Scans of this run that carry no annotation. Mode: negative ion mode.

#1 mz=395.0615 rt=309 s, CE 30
{"mzs": [70.943, 116.929, 126.619, 186.279, 226.986], "intensities": [855, 1000, 844, 852, 963]}

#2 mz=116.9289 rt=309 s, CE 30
{"mzs": [73.030, 99.926, 116.929], "intensities": [6, 21, 1000]}

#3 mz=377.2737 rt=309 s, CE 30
{"mzs": [57.826, 58.006, 85.364, 111.507, 116.929, 137.063, 256.324], "intensities": [642, 596, 557, 601, 1000, 730, 600]}

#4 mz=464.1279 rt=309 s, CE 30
{"mzs": [54.925, 61.989, 308.175, 346.685, 367.977, 419.056], "intensities": [186, 1000, 173, 201, 198, 247]}

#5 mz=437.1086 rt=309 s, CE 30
{"mzs": [64.361, 67.632, 68.906, 121.811, 269.034], "intensities": [615, 593, 638, 702, 1000]}

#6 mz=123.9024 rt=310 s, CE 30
{"mzs": [40.248, 41.293, 73.302, 88.690, 94.030, 97.355, 123.903], "intensities": [59, 56, 66, 68, 96, 78, 1000]}

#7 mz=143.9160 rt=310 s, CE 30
{"mzs": [99.926, 100.934, 143.916], "intensities": [1000, 237, 288]}

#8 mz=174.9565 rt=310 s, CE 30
{"mzs": [44.998, 112.049, 116.929, 118.967, 130.060, 146.962, 174.957], "intensities": [199, 75, 50, 87, 64, 1000, 97]}

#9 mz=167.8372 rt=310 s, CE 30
{"mzs": [57.580, 73.036, 132.868, 167.838], "intensities": [149, 154, 1000, 206]}

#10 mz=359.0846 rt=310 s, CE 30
{"mzs": [80.264, 88.196, 97.366, 226.988, 269.035], "intensities": [122, 109, 107, 1000, 735]}

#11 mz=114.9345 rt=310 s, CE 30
{"mzs": [71.014, 84.977, 97.931, 114.935], "intensities": [54, 31, 30, 1000]}

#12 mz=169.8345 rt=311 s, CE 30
{"mzs": [40.010, 125.025, 132.868, 134.866, 169.835], "intensities": [138, 1000, 320, 746, 289]}

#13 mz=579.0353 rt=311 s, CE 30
{"mzs": [116.929, 194.020, 206.527, 544.420], "intensities": [1000, 206, 234, 222]}

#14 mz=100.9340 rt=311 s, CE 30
{"mzs": [57.035, 59.014, 73.030, 100.934], "intensities": [9, 14, 48, 1000]}

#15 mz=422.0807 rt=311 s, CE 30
{"mzs": [61.989, 85.696, 132.058, 163.620, 384.446], "intensities": [1000, 300, 332, 301, 326]}

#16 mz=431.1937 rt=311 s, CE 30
{"mzs": [103.086, 116.929, 123.139, 162.917, 178.912, 431.195], "intensities": [131, 174, 117, 223, 279, 1000]}

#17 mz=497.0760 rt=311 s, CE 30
{"mzs": [102.119, 105.038, 116.638, 274.883], "intensities": [732, 617, 665, 1000]}

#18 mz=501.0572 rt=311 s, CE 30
{"mzs": [60.951, 61.906, 61.989, 116.929, 213.259, 252.938, 439.019], "intensities": [433, 514, 531, 1000, 431, 476, 619]}

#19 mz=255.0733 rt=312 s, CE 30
{"mzs": [98.025, 116.929, 121.030, 125.930, 167.988, 219.845], "intensities": [257, 317, 1000, 265, 238, 257]}

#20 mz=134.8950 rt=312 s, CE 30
{"mzs": [134.048, 134.868, 134.895, 134.917, 134.922, 134.940, 135.031, 135.046], "intensities": [26, 65, 1000, 7, 7, 7, 7, 5]}

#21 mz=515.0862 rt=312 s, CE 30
{"mzs": [84.961, 333.051, 333.958, 347.012, 348.016, 461.103], "intensities": [67, 60, 66, 1000, 97, 209]}

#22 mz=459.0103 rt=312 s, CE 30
{"mzs": [62.205, 116.929, 185.742, 250.109, 412.974], "intensities": [324, 1000, 335, 358, 406]}

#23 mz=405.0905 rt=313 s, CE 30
{"mzs": [81.931, 226.988, 269.035, 377.855], "intensities": [248, 905, 1000, 251]}

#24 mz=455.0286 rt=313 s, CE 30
{"mzs": [149.070, 232.281, 234.168, 391.237, 409.249], "intensities": [362, 366, 302, 1000, 679]}

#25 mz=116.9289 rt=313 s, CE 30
{"mzs": [73.030, 99.926, 116.929], "intensities": [6, 20, 1000]}

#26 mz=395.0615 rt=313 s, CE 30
{"mzs": [68.082, 75.998, 116.929, 151.921], "intensities": [722, 755, 1000, 652]}

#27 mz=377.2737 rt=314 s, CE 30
{"mzs": [116.929, 126.904, 143.913, 195.000, 290.111, 358.849], "intensities": [1000, 144, 153, 150, 141, 192]}

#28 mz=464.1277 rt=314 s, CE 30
{"mzs": [61.989, 82.115, 179.957, 309.131, 419.049], "intensities": [1000, 111, 115, 119, 130]}

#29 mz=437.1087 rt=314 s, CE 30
{"mzs": [116.929, 269.035, 294.158, 401.134, 413.444, 419.370], "intensities": [256, 1000, 91, 89, 87, 96]}

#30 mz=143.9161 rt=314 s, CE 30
{"mzs": [99.926, 100.934, 126.010, 143.917], "intensities": [1000, 245, 79, 249]}

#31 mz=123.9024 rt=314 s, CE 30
{"mzs": [53.944, 94.030, 123.902], "intensities": [69, 86, 1000]}

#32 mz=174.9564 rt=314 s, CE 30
{"mzs": [44.998, 112.049, 116.929, 118.967, 130.059, 146.962, 174.956], "intensities": [216, 70, 47, 89, 72, 1000, 98]}

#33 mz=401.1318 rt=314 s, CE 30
{"mzs": [50.071, 251.024, 269.035, 270.035], "intensities": [51, 50, 1000, 53]}

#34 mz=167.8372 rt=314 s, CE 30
{"mzs": [79.917, 132.868, 167.838], "intensities": [132, 1000, 271]}

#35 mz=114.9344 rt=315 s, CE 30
{"mzs": [71.014, 78.011, 114.935], "intensities": [39, 28, 1000]}

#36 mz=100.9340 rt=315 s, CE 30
{"mzs": [57.035, 59.014, 73.030, 100.934], "intensities": [8, 14, 39, 1000]}

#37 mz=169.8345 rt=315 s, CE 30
{"mzs": [41.906, 52.912, 125.025, 132.869, 134.866, 169.835], "intensities": [115, 109, 784, 303, 1000, 384]}

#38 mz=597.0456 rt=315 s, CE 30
{"mzs": [85.038, 116.929, 227.198, 494.309], "intensities": [172, 1000, 182, 187]}

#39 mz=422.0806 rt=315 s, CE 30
{"mzs": [53.168, 61.989, 94.524, 111.937, 177.431], "intensities": [295, 1000, 264, 319, 339]}

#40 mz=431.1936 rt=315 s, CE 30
{"mzs": [109.994, 116.929, 162.917, 178.912, 408.785, 413.187, 431.194], "intensities": [75, 84, 130, 283, 75, 113, 1000]}

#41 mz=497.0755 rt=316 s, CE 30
{"mzs": [79.068, 92.985, 126.155, 274.884, 279.204, 283.040, 321.924, 461.102], "intensities": [490, 502, 573, 749, 633, 551, 541, 1000]}

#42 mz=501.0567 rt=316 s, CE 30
{"mzs": [77.042, 116.929, 216.907, 246.735, 439.024, 460.662, 472.018], "intensities": [610, 958, 634, 580, 1000, 659, 881]}

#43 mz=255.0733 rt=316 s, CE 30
{"mzs": [50.226, 55.447, 73.647, 116.442, 149.344], "intensities": [857, 817, 791, 1000, 775]}

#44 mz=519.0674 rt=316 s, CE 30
{"mzs": [124.164, 125.958, 128.049, 347.010, 349.013, 374.830], "intensities": [803, 918, 744, 979, 1000, 871]}

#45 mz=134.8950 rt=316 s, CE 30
{"mzs": [99.927, 134.895], "intensities": [5, 1000]}

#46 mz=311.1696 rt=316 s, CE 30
{"mzs": [71.072, 116.083, 289.242, 293.212, 311.170], "intensities": [57, 54, 49, 109, 1000]}

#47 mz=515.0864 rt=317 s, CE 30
{"mzs": [66.020, 188.008, 275.244, 347.012, 347.062, 348.011, 461.103], "intensities": [54, 47, 53, 1000, 71, 101, 193]}

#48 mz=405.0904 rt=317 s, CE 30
{"mzs": [226.988, 231.253, 269.036, 352.336], "intensities": [1000, 310, 873, 288]}

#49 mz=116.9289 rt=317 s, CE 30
{"mzs": [73.030, 99.926, 116.929], "intensities": [6, 23, 1000]}

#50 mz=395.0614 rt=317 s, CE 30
{"mzs": [111.001, 137.852, 269.037, 346.067], "intensities": [942, 809, 1000, 888]}

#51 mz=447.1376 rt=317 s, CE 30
{"mzs": [79.743, 148.045, 184.732, 269.035], "intensities": [61, 63, 62, 1000]}

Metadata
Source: Acinetobacter johnsonii
Acquired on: Thermo Orbitrap Exploris 120
Sample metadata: method: negative ion mode; group: psychrophile; treatment: psychrophilic isolate inoculated, 6.5 C for 10 days; strain: isolate F22; material: sterilized milk culture; chromatography: Reversed phase; ACQUITY UPLC HSS T3 (150 x 2.1mm,1.8um)
Title: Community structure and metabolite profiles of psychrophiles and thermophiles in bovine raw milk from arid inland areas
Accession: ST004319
